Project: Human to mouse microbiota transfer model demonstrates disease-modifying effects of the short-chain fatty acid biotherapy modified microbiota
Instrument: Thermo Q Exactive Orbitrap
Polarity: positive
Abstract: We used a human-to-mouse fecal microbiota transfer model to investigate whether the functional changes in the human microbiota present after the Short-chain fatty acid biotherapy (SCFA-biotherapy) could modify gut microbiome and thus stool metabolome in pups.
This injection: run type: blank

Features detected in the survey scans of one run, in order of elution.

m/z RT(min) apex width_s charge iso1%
98.0714 2.84 1.1e5 18 - -
227.1395 2.87 9.4e4 4 - -
269.1286 2.94 9.4e4 22 - -
227.1524 2.94 8.6e4 43 - -
103.0867 2.97 2.2e5 5 - -
110.0714 2.97 1.0e5 21 - -
146.0927 3.08 3.3e5 149 - -
188.1036 3.08 8.5e4 23 - -
340.3033 3.11 1.5e5 7 - -
340.2038 3.11 9.2e4 26 - -
927.2701 3.14 3.7e5 14 - -
1072.3078 3.14 3.3e5 16 - -
685.4354 3.14 3.3e5 12 1 59
632.1917 3.14 1.2e5 16 - -
213.1236 3.14 9.5e4 33 - -
701.4100 3.16 2.1e5 13 1 49
615.1811 3.16 1.7e5 9 - -
1221.3464 3.16 1.7e5 7 1 82
938.2869 3.16 1.1e5 12 - -
536.3004 3.16 1.1e5 6 - -
250.1891 3.16 9.2e4 19 - -
1194.8212 3.18 3.1e5 15 1 83
791.2486 3.18 2.2e5 7 1 60
642.2101 3.18 2.2e5 13 - -
128.0821 3.18 1.7e5 14 - -
865.2669 3.18 1.5e5 11 - -
1013.3070 3.18 8.9e4 8 - -
716.2301 3.19 2.6e5 11 1 69
1147.3298 3.19 2.4e5 9 1 94
928.2690 3.19 2.2e5 11 1 51
790.2477 3.19 2.1e5 14 - -
1146.3264 3.19 1.9e5 15 - -
521.1409 3.19 1.8e5 16 1 50
520.1401 3.19 1.5e5 23 - -
832.2415 3.19 1.4e5 23 - -
866.2655 3.19 1.4e5 11 - -
569.1937 3.19 1.3e5 9 - -
1150.3275 3.19 9.7e4 12 - -
86.2478 3.19 8.3e4 10 - -
760.2199 3.21 2.7e5 14 1 58
568.1926 3.21 2.0e5 17 - -
643.2130 3.21 1.7e5 9 1 56
134.0400 3.21 1.5e5 11 - -
1220.3461 3.21 1.2e5 13 - -
105.4122 3.21 1.0e5 13 - -
940.2842 3.21 9.7e4 10 - -
552.1982 3.21 9.5e4 12 - -
519.1406 3.22 2.7e5 14 - -
864.2672 3.22 1.9e5 14 - -
226.9049 3.22 1.2e5 6 - -
624.2371 3.22 1.0e5 17 - -
122.0064 3.22 9.8e4 8 - -
759.2225 3.24 3.0e5 16 - -
281.0529 3.24 3.0e5 22 - -
103.0867 3.24 2.3e5 6 - -
1002.2862 3.24 1.8e5 23 - -
429.0897 3.24 1.7e5 17 - -
147.0668 3.24 1.5e5 19 - -
503.1079 3.24 8.8e4 4 - -
466.1437 3.25 1.6e5 20 - -
482.1566 3.25 1.4e5 31 - -
226.1077 3.25 1.3e5 31 - -
570.1916 3.25 8.8e4 6 - -
631.1939 3.27 2.5e5 13 - -
355.0707 3.27 1.7e5 45 - -
494.1732 3.27 1.3e5 25 - -
833.2427 3.27 1.1e5 19 1 79
447.3474 3.27 1.1e5 27 - -
371.1011 3.29 4.2e5 28 - -
480.1569 3.29 3.7e5 38 - -
419.3160 3.29 2.5e5 19 - -
372.1026 3.29 1.8e5 23 - -
371.3156 3.29 1.4e5 25 - -
388.3429 3.29 9.9e4 22 - -
304.1764 3.29 8.5e4 15 - -
226.9368 3.30 1.1e5 7 - -
220.1785 3.32 1.5e5 56 - -
340.1912 3.32 1.0e5 6 - -
227.1391 3.32 9.9e4 14 - -
481.1582 3.33 2.4e5 17 - -
322.0781 3.33 1.7e5 46 - -
348.2748 3.33 1.2e5 22 - -
106.9717 3.33 1.1e5 20 - -
404.2803 3.33 1.0e5 18 - -
380.2420 3.35 1.4e5 29 - -
299.0625 3.35 1.0e5 12 - -
373.0996 3.35 1.0e5 23 - -
90.0915 3.35 9.0e4 47 - -
199.1798 3.35 8.9e4 8 - -
331.3209 3.36 2.1e5 64 - -
274.1403 3.36 8.9e4 7 - -
312.3264 3.38 9.1e4 12 - -
153.1026 3.38 8.9e4 13 - -
389.1122 3.40 3.4e5 47 1 39
252.1594 3.40 1.0e5 25 - -
356.2073 3.41 1.0e5 20 - -
379.2381 3.43 4.2e5 80 - -
378.3581 3.43 4.0e5 62 - -
355.3409 3.43 1.1e5 4 - -
103.0867 3.44 3.6e5 9 - -
112.1203 3.44 3.5e5 55 - -
406.1389 3.44 1.5e5 39 - -
456.3524 3.44 1.4e5 25 - -
250.0864 3.44 1.1e5 18 - -
600.4069 3.44 9.3e4 12 - -
358.9179 3.44 9.0e4 12 - -
361.3313 3.46 2.8e5 63 - -
299.2587 3.46 2.1e5 22 - -
201.1761 3.46 1.4e5 35 - -
165.0550 3.46 1.4e5 13 - -
281.2481 3.46 1.0e5 12 - -
271.2274 3.47 2.1e5 19 - -
360.1814 3.47 1.2e5 25 - -
350.3268 3.49 2.4e5 47 - -
340.2168 3.49 1.8e5 9 - -
227.2374 3.49 9.0e4 6 - -
267.1721 3.50 3.5e5 27 - -
316.2849 3.50 1.7e5 62 - -
304.1912 3.50 1.3e5 7 - -
315.0936 3.50 1.3e5 20 - -
314.2695 3.50 9.2e4 23 - -
235.9135 3.52 1.9e5 4 - -
105.9539 3.52 1.1e5 20 - -
227.0861 3.52 1.0e5 64 - -
202.1186 3.52 1.0e5 7 - -
399.2512 3.52 9.9e4 17 - -
332.1200 3.54 3.2e5 28 1 32
259.1765 3.54 9.6e4 14 - -
129.0660 3.54 8.7e4 11 - -
438.3781 3.55 1.7e5 61 - -
382.2954 3.55 1.5e5 23 - -
376.3060 3.55 1.3e5 19 - -
245.1751 3.55 1.2e5 12 - -
330.2643 3.55 1.2e5 10 - -
346.2586 3.55 9.9e4 19 - -
352.3049 3.55 9.6e4 8 - -
297.0828 3.57 4.3e5 40 - -
378.2489 3.57 1.5e5 10 - -
290.2776 3.57 1.5e5 25 - -
235.1183 3.57 1.3e5 9 - -
114.0551 3.57 9.5e4 7 - -
289.2282 3.58 2.5e5 60 - -
327.0084 3.58 2.2e5 32 - -
286.2015 3.58 1.6e5 18 - -
306.1916 3.58 1.5e5 22 - -
365.3459 3.58 1.4e5 28 - -
166.9754 3.58 8.6e4 9 - -
337.2377 3.60 3.6e5 16 - -
203.1074 3.60 1.9e5 99 - -
206.0900 3.60 1.2e5 29 - -
384.2208 3.60 1.0e5 8 - -
309.2830 3.61 2.0e5 53 - -
262.1440 3.61 1.7e5 33 - -
281.1646 3.61 1.4e5 28 - -
261.2427 3.61 1.3e5 17 - -
208.1704 3.61 1.2e5 23 - -
132.9649 3.61 1.1e5 20 - -
318.1907 3.61 9.2e4 11 - -
277.1803 3.63 3.7e5 69 - -
236.1755 3.63 1.7e5 55 - -
319.2271 3.63 1.5e5 22 - -
448.1194 3.63 1.5e5 11 - -
295.2268 3.63 1.3e5 21 - -
298.0833 3.63 1.2e5 36 - -
332.1872 3.63 1.1e5 7 - -
354.2645 3.64 3.4e5 19 - -
265.2571 3.64 3.4e5 35 - -
336.3276 3.64 1.4e5 32 - -
293.2880 3.64 1.1e5 13 - -
260.1498 3.64 9.5e4 7 - -
248.2305 3.66 4.3e5 26 - -
275.2585 3.66 3.7e5 74 - -
320.2435 3.66 2.6e5 23 - -
287.2094 3.66 2.0e5 7 - -
241.1802 3.66 1.3e5 15 - -
254.1858 3.66 1.3e5 45 - -
255.1957 3.66 1.2e5 8 - -
219.1959 3.68 3.5e5 29 - -
308.2435 3.68 2.6e5 26 - -
329.0057 3.68 2.2e5 31 - -
336.2541 3.68 1.8e5 22 - -
323.2221 3.68 1.4e5 14 - -
169.0864 3.68 1.3e5 12 - -
277.1288 3.68 1.2e5 9 - -
276.2174 3.69 4.2e5 23 - -
237.1853 3.69 3.3e5 65 - -
222.1704 3.69 2.8e5 15 - -
455.3838 3.69 2.1e5 48 - -
316.1899 3.69 1.9e5 14 - -
336.3102 3.69 1.5e5 34 - -
240.1083 3.69 1.3e5 8 - -
299.0625 3.69 1.2e5 13 - -
401.2476 3.69 1.1e5 7 - -
301.2166 3.69 1.1e5 10 - -
99.0442 3.69 1.1e5 8 - -
272.2587 3.71 3.4e5 64 - -
322.2382 3.71 2.8e5 24 - -
227.1997 3.71 2.4e5 39 - -
217.1803 3.71 2.2e5 24 - -
117.0548 3.71 1.7e5 58 - -
348.3473 3.71 1.7e5 56 - -
310.2055 3.71 1.3e5 34 - -
319.8960 3.71 1.2e5 8 - -
1194.8221 3.71 1.1e5 12 - -
253.9241 3.71 1.1e5 13 - -
111.1133 3.71 1.1e5 27 - -
190.0504 3.72 4.2e5 19 - -
292.2849 3.72 3.9e5 68 - -
332.2799 3.72 3.5e5 43 - -
257.0425 3.72 2.4e5 14 - -
266.2331 3.72 2.3e5 10 - -
248.0593 3.72 1.9e5 50 - -
221.1175 3.72 1.8e5 76 - -
278.2695 3.72 1.3e5 15 - -
253.1438 3.72 1.2e5 24 - -
379.3611 3.72 1.2e5 30 - -
347.3157 3.74 2.7e5 30 - -
291.2172 3.74 2.1e5 25 - -
215.1647 3.74 1.9e5 28 - -
310.2384 3.74 1.8e5 35 - -
245.0789 3.74 1.6e5 56 - -
273.2233 3.74 1.5e5 17 - -
226.9051 3.74 1.1e5 25 - -
236.1514 3.75 2.3e5 9 - -
253.2166 3.75 1.6e5 36 - -
161.0706 3.75 1.5e5 20 - -
307.3040 3.75 1.5e5 49 - -
381.3125 3.75 1.4e5 15 - -
286.2743 3.75 1.2e5 26 - -
95.0604 3.75 1.1e5 10 - -
213.1594 3.75 1.1e5 28 - -
214.2170 3.75 1.1e5 15 - -
225.0610 3.75 1.0e5 15 - -
255.1594 3.77 3.1e5 12 - -
201.1967 3.77 2.3e5 31 - -
228.2325 3.77 2.1e5 76 - -
247.1545 3.77 1.4e5 7 - -
201.2051 3.77 1.2e5 12 - -
282.2795 3.77 9.4e4 8 - -
265.1438 3.79 2.1e5 23 - -
187.1336 3.79 1.6e5 15 - -
238.1438 3.79 1.3e5 27 - -
1075.3074 3.79 1.0e5 6 - -
127.0867 3.79 1.0e5 7 - -
272.1861 3.80 3.7e5 13 - -
121.0286 3.80 2.2e5 13 - -
192.1834 3.80 1.9e5 22 - -
210.1940 3.82 2.5e5 29 - -
167.1434 3.82 1.6e5 16 - -
256.0594 3.82 1.2e5 14 - -
193.1426 3.82 1.2e5 37 - -
235.1182 3.82 1.1e5 6 - -
390.1126 3.82 1.1e5 10 - -
331.7563 3.83 2.3e5 26 - -
233.1751 3.83 2.1e5 45 - -
354.2431 3.83 1.9e5 69 - -
300.2036 3.83 1.6e5 16 - -
235.1546 3.83 1.5e5 10 - -
340.3564 3.83 1.5e5 8 - -
183.1749 3.83 1.2e5 13 - -
212.0336 3.83 1.2e5 10 - -
1146.3289 3.83 1.1e5 13 - -
197.1542 3.85 2.4e5 63 - -
294.2062 3.85 2.1e5 53 - -
186.9447 3.85 1.8e5 25 - -
199.1338 3.85 1.6e5 15 - -
380.2420 3.85 1.5e5 22 - -
113.0599 3.85 1.5e5 24 - -
199.0972 3.85 1.4e5 11 - -
685.4353 3.85 1.3e5 7 - -
183.1498 3.85 1.3e5 22 - -
289.2578 3.85 1.3e5 24 - -
212.1650 3.85 1.2e5 7 - -
232.1548 3.85 1.2e5 11 - -
568.1923 3.85 1.0e5 7 - -
183.1385 3.86 3.6e5 55 - -
233.9153 3.86 2.7e5 21 - -
243.1594 3.86 2.1e5 19 - -
441.3707 3.86 1.9e5 43 - -
230.1753 3.86 1.7e5 13 - -
231.1595 3.86 1.5e5 22 - -
254.2115 3.88 3.0e5 13 - -
351.7523 3.88 2.1e5 28 - -
409.3430 3.88 1.9e5 53 - -
288.1595 3.88 1.7e5 9 - -
239.1628 3.88 1.7e5 64 - -
1001.2896 3.88 1.6e5 11 - -
314.2697 3.88 1.1e5 7 - -
157.1227 3.89 2.7e5 25 - -
175.0970 3.89 2.3e5 21 - -
269.1750 3.89 1.7e5 39 - -
213.1859 3.89 1.5e5 22 - -
226.2170 3.89 1.5e5 12 - -
181.0863 3.89 1.5e5 15 - -
309.2270 3.89 1.4e5 13 - -
202.1444 3.89 1.2e5 5 - -
447.3474 3.89 1.2e5 14 - -
326.2330 3.89 1.1e5 17 - -
181.1228 3.91 2.7e5 17 - -
151.1484 3.91 2.5e5 37 - -
242.2119 3.91 2.4e5 24 - -
251.1281 3.91 2.3e5 17 - -
271.1534 3.91 2.1e5 24 - -
207.2367 3.91 1.8e5 12 - -
312.3263 3.91 1.3e5 31 - -
189.1490 3.91 1.2e5 15 - -
316.3215 3.92 3.4e5 30 - -
155.1182 3.92 3.1e5 24 - -
321.3199 3.92 2.3e5 22 - -
343.3065 3.92 2.0e5 41 - -
342.2481 3.92 1.9e5 28 - -
114.0664 3.92 1.8e5 20 - -
158.1474 3.92 1.7e5 7 - -
159.0586 3.92 1.5e5 24 - -
384.2211 3.92 1.4e5 7 - -
164.0673 3.92 1.1e5 9 - -
250.1785 3.94 2.8e5 53 - -
284.2952 3.94 2.5e5 69 - -
128.9489 3.94 1.7e5 14 - -
171.1383 3.94 1.6e5 16 - -
352.2495 3.94 1.4e5 8 - -
302.2694 3.94 1.2e5 18 - -
174.1128 3.96 4.0e5 24 - -
173.1733 3.96 2.0e5 50 - -
111.0442 3.96 1.9e5 21 - -
95.0856 3.96 1.9e5 65 - -
252.1893 3.96 1.8e5 29 - -
163.1121 3.96 1.6e5 71 - -
241.1802 3.96 1.4e5 10 - -
204.1240 3.96 1.4e5 7 - -
255.0981 3.96 1.3e5 7 - -
274.2015 3.97 3.8e5 10 - -
336.3274 3.97 1.6e5 11 - -
481.1579 3.97 1.3e5 6 - -
353.2068 3.97 1.2e5 6 - -
173.1178 3.97 1.1e5 10 - -
207.1916 3.99 3.6e5 4 - -
207.1331 3.99 3.4e5 9 - -
224.1634 3.99 2.9e5 16 - -
89.0710 3.99 2.0e5 28 - -
224.2222 3.99 1.9e5 10 - -
216.1236 3.99 1.7e5 88 - -
401.2473 3.99 1.7e5 34 - -
203.1286 3.99 1.6e5 7 - -
193.1230 3.99 1.6e5 26 - -
140.0822 3.99 1.5e5 10 - -
235.1549 3.99 1.4e5 24 - -
221.1391 3.99 1.3e5 22 - -
101.0961 4.00 3.6e5 26 - -
256.2274 4.00 3.2e5 69 - -
258.2067 4.00 3.0e5 15 - -
101.0598 4.00 1.9e5 30 - -
175.1486 4.00 1.8e5 58 - -
326.2538 4.00 1.7e5 7 - -
256.1657 4.00 1.5e5 63 - -
360.1816 4.00 1.4e5 11 - -
224.0648 4.00 1.2e5 5 - -
301.1415 4.02 2.7e5 69 - -
139.0506 4.02 1.6e5 6 - -
202.1444 4.02 1.5e5 9 - -
240.1961 4.03 2.0e5 21 - -
702.4942 4.03 1.5e5 7 - -
113.0599 4.03 1.4e5 33 - -
132.9650 4.03 1.3e5 15 - -
304.2126 4.05 2.6e5 58 - -
220.1336 4.05 1.6e5 23 - -
211.0969 4.05 1.3e5 10 - -
207.0792 4.05 1.2e5 9 - -
204.1600 4.05 1.1e5 8 - -
129.0912 4.05 1.0e5 10 - -
207.1224 4.07 3.9e5 10 - -
295.2383 4.07 2.5e5 20 - -
115.0755 4.07 1.6e5 28 - -
187.1338 4.07 1.4e5 8 - -
136.0218 4.07 1.4e5 9 - -
201.2050 4.07 1.0e5 13 - -
392.2876 4.08 2.2e5 38 - -
297.2426 4.08 1.8e5 87 - -
253.2168 4.08 1.5e5 20 - -
287.2094 4.08 1.5e5 12 - -
679.5723 4.08 1.5e5 50 - -
314.2173 4.08 1.2e5 7 - -
201.1126 4.08 1.1e5 5 - -
309.2268 4.08 1.0e5 6 - -
241.2165 4.08 1.0e5 14 - -
173.1655 4.10 1.6e5 40 - -
159.0725 4.10 1.5e5 13 - -
113.0711 4.10 1.4e5 9 - -
287.2048 4.10 1.2e5 10 - -
402.8832 4.10 1.2e5 15 - -
207.2386 4.10 1.2e5 5 - -
340.3274 4.10 1.2e5 9 - -
304.2954 4.11 1.7e5 10 - -
526.8837 4.11 1.5e5 29 - -
419.3160 4.13 1.5e5 21 - -
340.3568 4.13 1.4e5 9 - -
198.1858 4.14 4.4e5 25 - -
256.0594 4.14 2.0e5 20 - -
163.1478 4.14 1.5e5 40 - -
268.1912 4.14 1.5e5 23 - -
